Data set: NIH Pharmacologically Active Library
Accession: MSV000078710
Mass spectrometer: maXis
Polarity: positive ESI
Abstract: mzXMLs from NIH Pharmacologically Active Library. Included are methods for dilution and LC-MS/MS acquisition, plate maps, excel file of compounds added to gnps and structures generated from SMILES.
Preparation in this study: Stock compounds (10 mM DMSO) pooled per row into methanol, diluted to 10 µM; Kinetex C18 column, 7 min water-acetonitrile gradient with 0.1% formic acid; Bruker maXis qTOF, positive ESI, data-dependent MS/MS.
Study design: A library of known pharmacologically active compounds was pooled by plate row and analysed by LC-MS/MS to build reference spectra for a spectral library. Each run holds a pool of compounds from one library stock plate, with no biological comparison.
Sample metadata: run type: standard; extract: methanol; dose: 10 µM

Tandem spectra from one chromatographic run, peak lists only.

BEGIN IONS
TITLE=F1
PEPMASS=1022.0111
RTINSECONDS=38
944.0033 999
145.0547 339
945.9381 330
983.8336 330
945.0173 296
154.0939 288
569.7630 279
875.6043 262
938.9788 262
880.1036 212
END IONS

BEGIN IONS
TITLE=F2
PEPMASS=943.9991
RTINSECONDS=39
943.9926 999
480.4883 165
677.9821 140
708.8014 131
493.1304 128
500.4766 128
362.8110 125
754.7639 118
763.9833 118
594.0013 115
END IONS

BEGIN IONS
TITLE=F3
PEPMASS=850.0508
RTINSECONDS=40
807.9980 999
436.7781 302
674.8815 278
521.9584 236
676.0712 236
563.9437 231
696.0234 231
261.9189 221
378.0133 221
657.9883 221
END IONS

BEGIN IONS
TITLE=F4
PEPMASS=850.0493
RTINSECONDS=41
807.9966 999
808.9971 578
676.0032 432
675.9743 375
460.8645 286
471.9644 286
723.8279 281
671.7209 270
451.8722 250
252.1616 229
END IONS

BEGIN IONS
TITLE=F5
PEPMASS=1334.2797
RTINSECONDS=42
413.2716 999
414.2740 695
331.9991 214
582.2726 214
301.1493 205
945.1296 176
415.2827 171
946.0476 147
1200.0457 143
431.2676 138
END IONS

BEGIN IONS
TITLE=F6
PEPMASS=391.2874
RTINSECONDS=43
149.0235 999
141.0224 275
150.0321 239
258.0744 239
327.1575 209
189.0493 203
306.8832 203
313.1982 191
149.1388 185
235.0116 185
END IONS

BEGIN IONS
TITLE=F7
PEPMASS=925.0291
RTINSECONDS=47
922.0114 999
923.0126 489
789.9834 147
677.9789 124
565.9636 68
321.9300 44
790.9991 39
433.9469 39
566.9641 30
545.9660 27
END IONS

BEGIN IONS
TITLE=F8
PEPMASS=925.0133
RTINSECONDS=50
922.0086 999
923.0092 340
789.9879 103
677.9785 82
565.9690 49
433.9410 46
657.9686 36
453.9545 34
321.9301 34
791.0036 31
END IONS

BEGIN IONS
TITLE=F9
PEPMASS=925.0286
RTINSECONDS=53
922.0113 999
923.0149 331
677.9829 123
789.9947 119
565.9595 59
790.9949 43
321.9342 33
433.9472 29
229.9272 27
925.0149 26
END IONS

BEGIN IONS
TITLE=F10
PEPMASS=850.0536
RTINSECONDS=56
807.9904 999
175.9864 223
809.0128 219
267.0167 179
798.5949 155
812.0540 155
251.0031 152
583.8683 145
171.2034 138
411.9192 135
END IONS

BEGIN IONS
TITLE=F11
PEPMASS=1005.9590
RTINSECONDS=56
943.9777 999
790.0016 520
293.0478 448
362.8831 448
473.0226 437
420.1070 427
677.9875 385
135.0021 323
455.7433 323
796.6894 323
END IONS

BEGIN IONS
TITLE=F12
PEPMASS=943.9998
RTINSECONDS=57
943.9983 999
424.4709 285
346.9598 274
454.9236 243
936.4431 223
386.4688 212
188.9836 207
671.4322 202
676.9824 202
744.1883 202
END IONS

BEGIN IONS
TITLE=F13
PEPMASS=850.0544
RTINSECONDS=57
807.9996 999
809.0034 337
543.9727 273
183.9855 188
224.2514 184
299.9532 181
339.9372 177
385.3349 177
167.0698 174
137.9970 170
END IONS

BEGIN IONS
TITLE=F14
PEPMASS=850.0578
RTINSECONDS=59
807.9988 999
675.9756 545
265.9346 214
807.4717 205
809.0417 205
761.6854 201
398.8598 179
808.1732 175
339.9399 170
259.9609 166
END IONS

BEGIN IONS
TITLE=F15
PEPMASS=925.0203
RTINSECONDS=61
922.0103 999
923.0105 250
677.9771 104
789.9888 98
565.9596 35
453.9400 31
433.9345 25
678.9785 23
792.0080 23
END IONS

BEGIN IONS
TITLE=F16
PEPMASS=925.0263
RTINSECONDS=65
922.0118 999
923.0106 308
789.9850 122
677.9767 62
565.9601 30
453.9515 23
END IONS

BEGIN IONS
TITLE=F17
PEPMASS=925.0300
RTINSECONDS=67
922.0121 999
923.0117 296
789.9907 104
677.9804 72
565.9574 51
321.9313 47
454.9368 40
545.9578 29
247.9304 28
678.9761 23
END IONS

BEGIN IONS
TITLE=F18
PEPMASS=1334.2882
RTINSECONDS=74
413.2689 999
414.2802 314
721.9442 187
108.9127 176
265.0688 152
301.1331 148
659.4695 148
655.9119 141
436.8488 134
508.7430 131
END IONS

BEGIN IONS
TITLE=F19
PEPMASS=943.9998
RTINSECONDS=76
943.9938 999
451.4928 335
229.9316 329
110.8613 312
546.0658 284
529.7808 272
467.4246 250
454.9190 244
771.4220 227
442.4699 221
END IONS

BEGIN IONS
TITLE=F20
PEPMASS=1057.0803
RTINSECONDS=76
943.9873 999
136.0746 596
136.0423 293
946.0350 230
235.8787 225
944.9978 220
1021.8994 199
551.4928 188
308.0486 183
761.7401 173
END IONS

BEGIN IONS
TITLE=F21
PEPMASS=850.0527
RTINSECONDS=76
808.0022 999
808.9960 425
359.9618 308
583.9641 304
563.8489 237
675.9623 225
808.1304 225
154.9993 212
754.5284 204
745.5512 200
END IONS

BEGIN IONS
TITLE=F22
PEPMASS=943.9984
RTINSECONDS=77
943.9886 999
507.5135 186
370.2527 179
507.8992 175
657.9062 171
261.8898 164
105.0693 160
665.9454 157
426.8069 150
480.9637 150
END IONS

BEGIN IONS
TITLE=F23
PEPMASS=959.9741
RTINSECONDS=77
618.7198 999
625.1375 974
390.1826 874
741.6761 824
674.7053 799
957.9938 799
481.0029 749
897.3086 724
317.9249 699
678.9408 674
END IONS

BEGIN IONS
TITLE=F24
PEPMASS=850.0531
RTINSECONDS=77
808.0043 999
808.9854 280
499.4439 179
460.9711 175
501.3494 167
808.5747 163
401.9781 155
175.9897 148
221.0468 148
224.9969 148
END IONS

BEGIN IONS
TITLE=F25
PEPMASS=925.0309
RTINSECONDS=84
922.0082 999
923.0107 309
789.9908 114
677.9777 106
565.9608 91
433.9407 46
453.9552 31
657.9766 29
790.9936 28
678.9826 21
END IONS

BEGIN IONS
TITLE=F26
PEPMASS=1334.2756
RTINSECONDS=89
414.2692 999
413.2565 540
415.3637 377
203.9702 370
379.0742 348
401.8585 340
365.8272 326
415.2785 326
242.8934 311
394.7841 296
END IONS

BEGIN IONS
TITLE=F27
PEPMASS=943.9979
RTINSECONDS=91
943.9872 999
756.6570 313
424.4872 306
451.5042 286
866.0071 273
113.1107 253
306.8658 246
261.0757 240
424.9876 240
552.9009 233
END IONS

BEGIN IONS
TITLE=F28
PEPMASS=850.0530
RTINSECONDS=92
808.0059 999
339.0204 319
267.9899 298
688.9190 266
200.9288 255
248.9263 255
442.0014 255
319.9323 244
372.9958 244
524.0021 234
END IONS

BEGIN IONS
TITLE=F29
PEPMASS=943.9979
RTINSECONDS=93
943.9911 999
922.0215 316
325.0871 270
498.5015 265
442.9809 219
451.4829 219
491.4787 219
444.9771 204
690.6908 204
107.9697 199
END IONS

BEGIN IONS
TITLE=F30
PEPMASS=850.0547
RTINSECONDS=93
807.9996 999
808.9901 333
676.0309 251
809.0508 238
388.9963 234
810.0246 218
172.0011 210
808.0693 206
256.9724 189
675.9899 189
END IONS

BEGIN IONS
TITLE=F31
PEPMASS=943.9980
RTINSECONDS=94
944.0001 999
510.4817 227
922.0034 194
442.4951 165
753.7907 161
395.4883 157
571.7024 157
509.8253 149
566.9535 149
613.8237 149
END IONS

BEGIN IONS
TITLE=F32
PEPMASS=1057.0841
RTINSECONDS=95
943.9885 999
944.9895 966
136.0801 855
134.9072 500
797.5599 389
977.9608 389
790.0235 355
945.9897 355
771.9971 344
847.4423 344
END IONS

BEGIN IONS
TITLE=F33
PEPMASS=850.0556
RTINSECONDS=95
808.0015 999
808.9822 289
337.9437 231
102.9987 222
655.9399 222
413.2409 213
155.9809 204
461.9888 204
808.1222 204
794.7856 200
END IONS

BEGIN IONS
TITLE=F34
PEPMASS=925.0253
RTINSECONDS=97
922.0087 999
923.0098 338
789.9933 164
677.9703 80
565.9631 43
433.9348 39
321.9226 35
453.9482 33
657.9564 30
790.9966 29
END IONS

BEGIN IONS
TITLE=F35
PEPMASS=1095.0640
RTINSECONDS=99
174.0502 999
943.9862 828
722.8214 503
922.0758 447
107.9738 414
454.3631 406
769.4001 390
171.0653 382
794.3648 374
154.0913 357
END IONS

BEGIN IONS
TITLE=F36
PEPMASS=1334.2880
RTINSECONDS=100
413.2660 999
134.0072 307
414.2746 288
341.2225 228
249.9100 218
922.5049 209
795.6835 195
82.0377 167
335.8614 167
293.9306 163
END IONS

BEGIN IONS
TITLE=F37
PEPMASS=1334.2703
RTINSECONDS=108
413.2654 999
386.9499 317
414.2860 317
189.0191 269
1051.2915 269
415.2663 257
220.1718 221
301.1399 215
275.3443 197
969.9791 197
END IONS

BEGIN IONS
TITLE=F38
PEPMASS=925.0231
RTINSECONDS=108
922.0101 999
923.0118 347
789.9911 179
677.9756 91
565.9687 69
453.9528 45
790.9930 40
433.9406 29
247.9325 28
249.9224 26
END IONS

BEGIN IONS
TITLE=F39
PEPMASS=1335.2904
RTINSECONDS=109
413.2650 999
414.2685 625
324.2481 284
676.6406 279
379.8885 237
688.8720 218
1119.6223 204
815.5512 180
706.6995 175
810.8746 175
END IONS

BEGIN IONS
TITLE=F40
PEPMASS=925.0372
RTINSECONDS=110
922.0082 999
923.0128 420
677.9794 150
789.9866 149
321.9309 66
790.9937 66
433.9470 46
565.9557 46
166.0267 39
678.9680 35
END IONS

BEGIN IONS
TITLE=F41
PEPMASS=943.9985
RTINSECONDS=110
943.9846 999
941.4870 263
442.9771 253
499.0086 244
507.5141 244
442.4787 219
408.9155 195
781.1102 180
883.0109 180
682.1658 175
END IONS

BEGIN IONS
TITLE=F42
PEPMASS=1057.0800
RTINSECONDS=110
943.9904 999
136.0752 819
944.9758 453
137.0821 375
233.8658 336
302.3364 312
151.0065 304
101.8487 265
795.7068 265
776.7608 250
END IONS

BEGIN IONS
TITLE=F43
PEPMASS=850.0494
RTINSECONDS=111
807.9960 999
675.9816 440
214.0839 304
236.9592 245
808.9990 223
623.8401 218
410.9303 200
563.8306 195
227.9383 191
518.2640 186
END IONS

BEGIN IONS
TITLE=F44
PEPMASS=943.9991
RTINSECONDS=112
699.6964 999
707.1921 999
789.6943 841
657.9734 824
554.8310 806
539.7966 789
107.9615 771
556.7548 771
507.4918 754
493.8780 701
END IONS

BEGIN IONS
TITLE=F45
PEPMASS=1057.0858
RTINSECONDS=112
943.9865 999
136.0736 956
114.1036 503
944.9954 359
943.7664 288
995.9816 288
413.2575 273
706.1022 273
710.6683 273
273.0146 266
END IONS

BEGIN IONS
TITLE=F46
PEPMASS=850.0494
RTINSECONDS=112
808.0023 999
809.0380 477
808.9966 426
95.0156 356
329.9753 350
483.9894 325
411.9396 318
675.9967 318
309.9627 293
451.9675 286
END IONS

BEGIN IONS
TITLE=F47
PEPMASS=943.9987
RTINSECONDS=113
943.9896 999
404.4923 260
649.0037 260
654.7610 228
507.4737 219
528.5087 192
541.7820 192
378.8886 178
135.0068 164
411.8547 160
END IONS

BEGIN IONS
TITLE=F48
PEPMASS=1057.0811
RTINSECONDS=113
943.9936 999
136.0694 338
226.8819 244
133.0345 239
1019.9164 197
141.0863 188
621.6994 183
945.0012 183
302.9388 178
403.2165 174
END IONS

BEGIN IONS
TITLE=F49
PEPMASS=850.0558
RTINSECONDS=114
807.9966 999
452.9519 365
808.9822 348
563.9633 317
676.9775 282
810.0314 224
790.9755 216
212.9003 194
555.7126 194
629.7596 185
END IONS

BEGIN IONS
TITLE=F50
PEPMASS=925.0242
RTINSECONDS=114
922.0107 999
923.0126 312
677.9731 129
789.9944 98
565.9634 54
321.9350 41
790.9921 39
453.9468 35
545.9586 29
229.9530 23
END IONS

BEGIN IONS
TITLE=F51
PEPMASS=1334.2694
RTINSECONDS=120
413.2662 999
414.2741 579
301.1390 572
962.7477 335
940.6080 263
336.8692 256
409.7813 250
413.2090 243
944.9529 230
979.5060 230
END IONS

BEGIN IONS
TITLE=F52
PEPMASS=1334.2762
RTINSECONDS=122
413.2664 999
414.2757 648
252.7909 258
396.9304 239
944.0224 205
334.8556 195
759.5886 195
661.7562 190
189.0219 180
329.2343 180
END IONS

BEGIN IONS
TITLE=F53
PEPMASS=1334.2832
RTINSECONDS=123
413.2673 999
414.2761 440
763.1254 265
136.0726 260
302.1593 260
834.6914 254
189.0109 220
412.2141 220
171.0107 215
415.2848 186
END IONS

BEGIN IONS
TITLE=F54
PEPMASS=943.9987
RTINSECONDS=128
943.9919 999
365.7892 211
132.9862 175
690.8218 157
935.3348 153
135.0044 150
451.9230 150
902.0068 146
580.8184 139
489.4645 135
END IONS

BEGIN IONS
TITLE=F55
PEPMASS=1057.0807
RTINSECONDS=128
943.9985 999
610.7755 276
477.3219 259
973.1311 232
725.6605 206
771.6601 193
945.3867 180
114.1014 175
805.2114 175
903.5201 171
END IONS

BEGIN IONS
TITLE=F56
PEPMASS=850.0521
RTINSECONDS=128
808.0028 999
523.9975 193
359.9507 176
432.9225 173
245.9334 156
401.0571 156
411.7253 152
221.9451 142
478.8406 142
227.0047 139
END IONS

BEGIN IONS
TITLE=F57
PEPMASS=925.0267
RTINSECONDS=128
922.0065 999
923.0081 323
789.9916 123
677.9783 78
566.9521 65
565.9628 55
657.9675 49
678.9736 44
453.9416 43
321.9246 42
END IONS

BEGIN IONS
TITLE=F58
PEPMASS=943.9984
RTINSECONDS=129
943.9860 999
442.4936 368
480.4753 294
451.4789 279
464.1304 268
499.4932 268
599.8122 268
736.5364 247
902.0612 247
890.3059 221
END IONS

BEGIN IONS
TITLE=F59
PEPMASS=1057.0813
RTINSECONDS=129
943.9931 999
136.0713 905
945.0064 433
749.9818 285
565.9401 231
114.1120 207
973.0381 197
132.1155 172
453.9562 172
789.9120 162
END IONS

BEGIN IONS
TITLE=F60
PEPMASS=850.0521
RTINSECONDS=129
808.0054 999
332.9028 270
507.9085 257
807.5117 215
810.0234 206
175.9837 197
319.9369 197
466.7797 197
467.8252 192
563.9803 192
END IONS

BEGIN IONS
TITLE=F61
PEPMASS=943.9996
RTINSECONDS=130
424.4712 999
921.9853 947
762.7788 895
498.4789 878
500.8282 758
335.0777 706
435.9257 672
454.9955 672
134.9997 654
421.8790 637
END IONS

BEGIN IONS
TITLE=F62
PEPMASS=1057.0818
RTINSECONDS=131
943.9875 999
136.0753 379
137.0748 272
946.0229 170
431.2303 139
606.9545 139
107.9717 112
878.9282 103
453.9348 97
943.0135 94
END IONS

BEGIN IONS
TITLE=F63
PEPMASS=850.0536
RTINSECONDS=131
807.9964 999
808.9966 707
543.9704 569
176.0047 384
810.0131 384
172.0090 353
237.9527 338
335.2016 338
360.9377 330
471.9517 330
END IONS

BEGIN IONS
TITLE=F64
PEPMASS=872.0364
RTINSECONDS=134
829.9632 999
872.0486 902
258.9286 483
586.9402 451
583.4688 333
724.6257 322
830.9634 311
661.8021 279
474.8073 236
793.6469 215
END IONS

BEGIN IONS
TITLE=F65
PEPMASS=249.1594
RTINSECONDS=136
136.0729 999
195.9190 577
177.9296 494
198.9279 474
154.0815 381
122.9379 371
175.0634 360
154.9127 350
181.1055 330
64.9355 319
END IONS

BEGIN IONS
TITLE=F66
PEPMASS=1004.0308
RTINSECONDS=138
943.9913 999
902.0072 276
152.9496 262
945.0615 262
567.0106 248
910.9476 241
694.6091 234
944.9924 234
418.9980 227
1002.0452 227
END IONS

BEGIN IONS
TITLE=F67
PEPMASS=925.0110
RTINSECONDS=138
922.0092 999
923.0107 300
677.9765 111
789.9886 106
565.9641 54
321.9302 49
678.9792 31
229.9314 28
175.9839 28
454.9351 27
END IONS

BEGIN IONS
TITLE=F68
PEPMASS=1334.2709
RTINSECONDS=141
413.2648 999
267.8529 326
414.2773 266
757.6638 236
412.9496 231
789.1902 211
1066.0367 201
416.8739 196
935.9554 196
301.1332 166
END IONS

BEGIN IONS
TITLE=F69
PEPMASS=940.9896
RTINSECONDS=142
424.4723 999
442.4803 758
690.8683 725
849.6208 709
458.7900 693
231.0617 596
433.9498 532
681.6505 516
621.9219 500
899.9335 500
END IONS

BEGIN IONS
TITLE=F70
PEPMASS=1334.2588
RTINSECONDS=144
413.2618 999
1037.4377 435
415.2785 380
301.1573 360
414.1518 326
334.9102 313
359.9091 313
364.9902 251
922.0216 238
163.1570 217
END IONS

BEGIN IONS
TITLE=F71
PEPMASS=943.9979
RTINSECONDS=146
943.9878 999
480.4926 195
308.1256 182
374.9317 168
619.7255 161
804.6523 161
128.9548 155
442.9893 151
451.4915 148
531.5049 145
END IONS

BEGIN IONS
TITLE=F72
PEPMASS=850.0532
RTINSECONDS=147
808.0001 999
808.9968 262
431.9540 257
256.9724 222
432.9391 222
513.9457 214
319.9403 209
564.0240 209
295.9268 201
632.9398 201
END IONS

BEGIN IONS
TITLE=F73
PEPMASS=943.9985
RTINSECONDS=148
943.9888 999
442.4826 242
442.8302 210
170.9772 182
893.1763 173
671.6229 155
807.6077 150
463.1489 146
583.7239 146
922.0339 137
END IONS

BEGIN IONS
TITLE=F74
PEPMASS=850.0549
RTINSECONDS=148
808.0018 999
655.9733 253
809.0157 249
656.0140 222
279.9641 206
320.9023 179
675.9930 179
319.9297 171
185.9479 167
360.9557 159
END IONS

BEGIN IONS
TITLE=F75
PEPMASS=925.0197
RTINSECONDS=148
922.0095 999
923.0159 496
677.9786 120
789.9916 100
565.9607 70
790.9964 39
545.9445 35
453.9465 35
247.9335 33
256.9676 33
END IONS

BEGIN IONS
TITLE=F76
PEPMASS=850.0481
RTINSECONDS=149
808.0033 999
809.0131 400
675.9893 393
543.9470 326
182.9744 293
808.0953 293
248.9136 280
470.0143 253
676.9797 253
808.4106 253
END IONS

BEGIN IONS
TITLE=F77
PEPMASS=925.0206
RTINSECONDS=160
922.0099 999
923.0122 396
789.9924 158
677.9733 106
565.9565 100
453.9524 81
657.9594 63
433.9400 61
545.9489 47
678.9821 46
END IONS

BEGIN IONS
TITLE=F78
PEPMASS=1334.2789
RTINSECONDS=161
413.2652 999
414.2559 448
174.9870 349
414.2616 311
374.2383 306
273.0210 251
301.1523 229
352.1917 218
950.0491 202
190.0192 197
END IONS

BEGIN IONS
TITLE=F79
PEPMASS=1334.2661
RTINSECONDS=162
413.2643 999
301.1324 370
415.2667 245
143.0862 208
770.7043 208
135.0068 204
412.8529 204
789.9794 204
495.8393 194
688.9559 190
END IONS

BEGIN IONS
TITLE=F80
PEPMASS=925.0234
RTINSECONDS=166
922.0090 999
923.0148 369
789.9919 119
677.9735 66
565.9612 58
790.9916 54
678.9723 28
454.9465 28
321.9326 26
655.9764 25
END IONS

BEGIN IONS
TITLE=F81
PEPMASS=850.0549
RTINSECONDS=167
807.9988 999
808.9893 347
675.9774 221
543.9518 173
524.7675 163
319.9392 160
236.9897 156
290.9390 146
227.9261 136
411.9513 133
END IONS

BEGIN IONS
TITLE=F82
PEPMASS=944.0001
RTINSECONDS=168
943.9916 999
433.4900 412
424.4625 406
773.6848 348
441.8967 309
397.4778 303
498.9771 303
386.4764 297
415.8750 297
442.4868 297
END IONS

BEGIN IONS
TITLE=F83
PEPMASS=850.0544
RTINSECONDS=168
808.0012 999
809.0030 246
255.9238 154
676.9899 143
809.9962 143
179.0330 130
153.0062 125
173.9933 122
675.9814 117
809.0674 111
END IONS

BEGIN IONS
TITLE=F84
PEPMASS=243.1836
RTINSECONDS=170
102.0937 999
128.1109 599
123.1162 329
160.0829 266
114.9576 228
127.1059 202
85.0557 198
66.8906 190
172.9945 190
178.0279 169
END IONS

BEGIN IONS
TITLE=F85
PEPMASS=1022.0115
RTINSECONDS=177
943.9797 999
338.8740 446
758.6735 413
623.6760 388
135.0022 371
690.8222 371
465.0358 355
676.7083 330
542.7646 322
199.0376 281
END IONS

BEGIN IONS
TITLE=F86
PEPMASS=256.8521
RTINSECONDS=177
102.0939 999
145.0505 468
123.1182 358
202.1109 318
228.1183 312
128.0907 306
228.8859 277
93.0644 271
155.0292 237
185.9263 231
END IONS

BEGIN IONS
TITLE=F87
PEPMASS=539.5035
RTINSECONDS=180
395.4886 999
472.8885 670
395.9915 615
471.2237 582
237.9498 549
454.9212 549
50.0312 527
516.8920 527
386.4728 494
265.9543 483
END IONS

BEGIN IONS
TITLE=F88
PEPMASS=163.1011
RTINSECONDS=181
117.0574 999
146.0605 753
160.0766 662
118.0643 581
116.0509 235
145.0544 223
119.0739 195
158.0583 156
136.1144 155
130.0645 137
END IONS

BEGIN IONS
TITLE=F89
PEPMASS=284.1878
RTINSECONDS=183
145.0502 999
202.1064 263
99.0481 197
102.0901 184
126.0579 171
91.0573 168
95.0847 168
123.1157 168
144.0878 158
121.1044 148
END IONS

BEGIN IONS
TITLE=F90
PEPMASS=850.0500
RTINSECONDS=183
807.9850 999
675.9740 394
202.1078 355
768.4178 298
455.9597 259
809.0673 245
135.0020 241
262.9860 241
808.9789 232
125.9954 223
END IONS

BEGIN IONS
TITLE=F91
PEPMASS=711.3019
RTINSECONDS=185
325.1960 999
387.1096 664
388.1129 609
390.1265 596
389.1183 522
407.1278 417
406.1237 358
405.1220 280
326.2030 270
280.0189 229
END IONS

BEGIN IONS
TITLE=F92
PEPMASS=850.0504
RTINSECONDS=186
807.9970 999
675.9794 271
673.9926 241
202.0985 228
153.0038 220
154.9969 207
409.8455 207
451.9526 207
768.4293 207
563.9757 202
END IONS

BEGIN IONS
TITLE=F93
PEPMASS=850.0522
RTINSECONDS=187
808.0002 999
369.2805 242
788.9949 227
217.0938 215
808.9953 215
167.9431 200
690.8323 200
196.2200 188
227.9202 173
537.7913 169
END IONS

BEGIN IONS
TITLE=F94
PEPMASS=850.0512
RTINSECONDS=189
808.0049 999
543.9656 300
523.9710 251
235.8573 226
155.9796 214
233.9782 210
263.9584 206
321.9297 201
544.0027 193
276.9814 189
END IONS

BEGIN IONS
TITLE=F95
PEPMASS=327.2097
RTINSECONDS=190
327.2090 999
186.0918 548
145.0521 375
173.0851 291
158.0577 278
226.1224 270
172.0744 268
184.0756 259
253.1375 229
160.0767 222
END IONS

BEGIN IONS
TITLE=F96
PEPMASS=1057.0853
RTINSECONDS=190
943.9644 999
136.0735 571
115.0920 552
485.8470 419
722.7408 419
660.8242 352
944.9815 333
850.2532 323
870.5573 323
642.6702 314
END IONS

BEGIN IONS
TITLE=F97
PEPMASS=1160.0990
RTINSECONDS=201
239.0872 999
241.0678 174
240.0932 170
878.6333 107
159.0696 97
181.0573 91
242.0659 87
343.2698 85
117.9904 79
549.7790 75
END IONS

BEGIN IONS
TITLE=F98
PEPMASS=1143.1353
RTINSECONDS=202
222.1292 999
205.1014 270
223.1325 119
443.8821 43
113.8719 38
57.0287 37
224.1330 36
561.6868 35
518.4540 33
204.8523 32
END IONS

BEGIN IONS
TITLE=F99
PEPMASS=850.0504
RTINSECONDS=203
807.9986 999
675.9959 304
809.0065 255
808.0770 238
245.9459 189
471.9496 175
808.4280 175
548.7669 171
129.1018 168
134.9975 164
END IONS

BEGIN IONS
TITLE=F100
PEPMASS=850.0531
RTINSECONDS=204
807.9901 999
595.8022 289
696.0009 284
221.9503 273
548.7574 258
108.0586 252
644.0792 231
316.9286 226
523.9700 226
328.9671 221
END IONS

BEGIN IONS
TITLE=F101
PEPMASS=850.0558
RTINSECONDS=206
808.0010 999
675.9671 417
809.0170 367
546.9594 280
171.0394 252
329.9172 229
245.9240 202
498.7817 202
507.2852 202
521.0085 202
END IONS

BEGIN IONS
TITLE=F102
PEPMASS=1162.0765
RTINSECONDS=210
241.0687 999
242.0746 438
370.7890 420
107.9635 331
181.0584 331
241.1843 331
159.0647 290
134.9998 266
71.9812 248
437.8521 248
END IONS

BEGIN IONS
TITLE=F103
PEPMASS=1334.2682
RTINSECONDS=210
413.2713 999
414.2755 331
895.7362 280
302.1495 243
415.2828 223
1000.5278 223
922.5299 217
1035.0742 212
857.7688 207
736.7688 202
END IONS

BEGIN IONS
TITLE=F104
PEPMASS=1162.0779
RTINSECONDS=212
241.0709 999
181.0484 367
242.0726 326
708.8225 208
944.9887 192
159.0646 179
199.0599 179
239.1177 179
246.0956 179
657.9830 179
END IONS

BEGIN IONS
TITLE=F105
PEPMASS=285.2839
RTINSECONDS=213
185.1212 999
184.1114 752
240.1732 411
198.1285 354
212.1437 340
224.1464 323
241.1941 265
157.8194 252
183.1032 239
121.8699 225
END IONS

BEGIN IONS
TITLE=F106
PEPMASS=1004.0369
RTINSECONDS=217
943.9936 999
460.9029 630
711.5327 467
773.8785 391
657.9728 380
335.9928 369
854.0708 369
944.9581 358
771.7870 337
948.5089 337
END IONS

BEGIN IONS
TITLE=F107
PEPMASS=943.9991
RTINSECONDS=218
943.9908 999
395.9756 509
97.8574 490
679.6210 463
451.4917 445
432.1693 427
545.9594 427
604.8630 390
128.9571 381
484.8566 381
END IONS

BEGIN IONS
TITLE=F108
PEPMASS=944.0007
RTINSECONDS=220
943.9884 999
901.9930 467
368.9746 377
129.0566 261
433.4694 256
271.1039 246
535.8408 236
680.4876 236
789.9744 221
133.9819 211
END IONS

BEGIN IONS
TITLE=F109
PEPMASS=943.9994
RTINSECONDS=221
336.7083 999
322.2299 883
286.9807 849
390.9065 782
442.9935 766
450.1223 766
294.8459 733
790.0069 733
543.9565 716
565.9873 699
END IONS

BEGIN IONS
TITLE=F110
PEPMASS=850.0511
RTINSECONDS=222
807.9979 999
809.0130 319
445.3802 243
440.9516 238
359.9506 233
408.8468 228
429.0303 228
434.8585 228
230.9529 224
411.9594 224
END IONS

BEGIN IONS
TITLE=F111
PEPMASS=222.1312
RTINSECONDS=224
205.1045 999
206.1105 576
203.0872 532
202.0731 478
194.9452 434
177.0652 391
189.0630 282
206.7596 239
145.0690 130
END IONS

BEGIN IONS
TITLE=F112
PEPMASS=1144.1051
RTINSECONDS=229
223.0969 999
224.1034 291
241.0636 255
413.2490 250
944.0062 250
654.8776 187
885.8038 187
226.1328 161
402.2017 161
930.4835 140
END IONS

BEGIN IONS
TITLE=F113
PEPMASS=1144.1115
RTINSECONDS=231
223.0926 999
224.0921 327
836.7619 272
225.0988 227
156.9829 204
314.1672 200
944.0111 200
315.0709 186
671.4263 186
943.9724 186
END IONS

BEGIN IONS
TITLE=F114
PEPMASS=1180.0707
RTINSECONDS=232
259.0610 999
762.8444 424
501.8663 348
356.0754 341
946.0239 322
943.4899 285
222.1549 278
421.2413 278
944.9992 272
934.8715 266
END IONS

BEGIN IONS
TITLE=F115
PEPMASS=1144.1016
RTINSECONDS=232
223.0945 999
943.9939 602
222.1549 480
374.9854 365
516.9185 314
648.7695 307
651.2610 295
222.1255 288
310.9898 263
563.4566 256
END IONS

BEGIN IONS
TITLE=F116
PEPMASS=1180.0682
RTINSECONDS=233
259.0556 999
943.9918 336
241.0729 321
259.1023 250
577.7573 245
622.9302 240
260.0607 229
351.8929 224
573.8125 224
592.0576 224
END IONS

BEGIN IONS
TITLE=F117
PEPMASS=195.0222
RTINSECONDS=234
149.0120 999
174.9743 955
115.0600 843
87.0031 721
132.0491 655
104.0639 599
150.0296 488
89.9855 477
167.0852 455
138.9502 433
END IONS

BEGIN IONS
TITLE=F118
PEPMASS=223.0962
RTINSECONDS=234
205.1001 999
120.9525 904
93.9882 695
128.0627 638
206.1132 504
130.0600 457
116.9270 447
174.9870 428
101.9531 419
140.9585 419
END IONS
